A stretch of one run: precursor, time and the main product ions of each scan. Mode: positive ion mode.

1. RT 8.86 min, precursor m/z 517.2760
top, over 50%	279.057	294.143	317.185	337.116	405.199	417.235	441.261	477.270	479.293	486.149
high, 20 to 50%	136.020	205.093	261.170	477.129

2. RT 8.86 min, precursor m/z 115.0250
top, over 50%	74.021	89.037	89.044
high, 20 to 50%	63.019	74.017	74.096	86.011	87.022

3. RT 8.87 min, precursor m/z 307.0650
top, over 50%	265.161
high, 20 to 50%	105.039	163.077	174.103	187.156	266.163
mid, 5 to 20%	119.089	156.889	167.110	221.129	247.154	250.105	265.132	290.124

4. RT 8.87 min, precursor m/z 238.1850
top, over 50%	120.044	147.079	222.130	223.142
high, 20 to 50%	83.051	93.014	100.113	107.087	114.089	159.096	192.085	208.110	209.035	211.107

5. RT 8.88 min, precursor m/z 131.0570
top, over 50%	91.056
high, 20 to 50%	115.053
mid, 5 to 20%	91.019	98.961	100.959	115.060	116.060	116.069	128.059
low, up to 5%	77.038	77.102	95.959	122.966	129.070

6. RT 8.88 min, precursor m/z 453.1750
top, over 50%	125.067	216.097	227.067	245.125	259.099	341.111	341.124	365.178	379.169	379.184	412.118	412.229	421.205	424.873

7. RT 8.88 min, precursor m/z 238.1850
top, over 50%	69.038	151.118	169.107	181.069	208.106	209.082	209.119	223.099	223.143	224.107
high, 20 to 50%	109.100	109.107	195.109	209.074

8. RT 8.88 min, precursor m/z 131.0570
top, over 50%	91.054
high, 20 to 50%	91.049	91.062	98.961	124.964
mid, 5 to 20%	65.036	92.058	97.955	97.962	105.073	115.062	116.066	117.068	128.070

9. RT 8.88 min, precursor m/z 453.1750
top, over 50%	142.170	147.123	175.160	190.100	195.010	209.130	241.094	291.123	379.186	392.115	412.113	413.214	413.260	425.189

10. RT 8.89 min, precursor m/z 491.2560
top, over 50%	221.165	266.082	279.114	415.089	428.182
high, 20 to 50%	110.035	136.121	206.998	210.091	247.141	389.271	400.282	416.283	429.219

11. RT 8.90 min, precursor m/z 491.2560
top, over 50%	141.069	364.808	431.229	449.118	456.264
high, 20 to 50%	245.078	321.186	333.165	343.153	365.324	409.129	411.132	428.170	451.269

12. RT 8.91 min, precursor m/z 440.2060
top, over 50%	108.090	209.093	223.156	232.125	233.198	242.166	263.161	325.180	329.660	359.073	359.162	375.221	399.248	423.210

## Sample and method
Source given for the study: cover crops
Preparation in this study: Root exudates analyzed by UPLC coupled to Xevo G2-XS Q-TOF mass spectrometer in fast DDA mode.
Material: root exudate
Dataset: CoverCrop RootExudates LCMS/MS DDA
Tags: cover crops
